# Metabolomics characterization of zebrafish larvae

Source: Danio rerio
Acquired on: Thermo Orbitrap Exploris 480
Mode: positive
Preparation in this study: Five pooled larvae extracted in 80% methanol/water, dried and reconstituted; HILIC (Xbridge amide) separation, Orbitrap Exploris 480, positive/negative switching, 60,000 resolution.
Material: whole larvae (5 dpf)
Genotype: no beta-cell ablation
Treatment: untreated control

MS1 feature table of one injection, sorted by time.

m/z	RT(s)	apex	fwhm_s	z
452.374	136	1.2e5	5	-
567.367	136	1.1e5	3	-
458.311	136	1.0e5	5	-
137.587	136	1.0e5	6	-
358.259	136	8.6e4	12	-
305.248	136	8.4e4	4	-
416.301	136	8.3e4	3	-
370.259	136	7.9e4	12	-
263.201	136	7.7e4	10	-
551.300	136	7.4e4	3	-
314.232	137	7.6e4	4	-
497.293	137	5.8e5	6	1
82.053	137	5.3e5	58	-
269.086	137	4.2e5	7	-
564.356	137	4.0e5	5	1
174.128	137	1.8e5	84	-
251.201	137	1.8e5	19	-
300.217	137	1.7e5	10	-
390.195	137	1.6e5	7	-
257.057	137	1.6e5	4	-
427.353	137	1.4e5	4	-
314.196	137	1.3e5	14	-
310.200	137	1.3e5	6	-
452.322	137	1.2e5	8	-
342.153	137	1.2e5	15	-
376.285	137	1.2e5	5	-
323.185	137	1.1e5	13	-
159.117	137	1.1e5	13	-
403.134	137	1.1e5	6	-
623.504	137	1.0e5	8	-
291.232	137	8.9e4	7	-
431.068	137	8.8e4	5	-
233.154	137	8.5e4	9	-
549.329	137	8.5e4	14	-
341.232	137	7.5e4	5	-
446.254	138	5.5e5	7	1
372.128	138	5.0e5	9	-
294.206	138	4.2e5	7	1
344.243	138	4.1e5	14	-
329.153	138	2.9e5	7	-
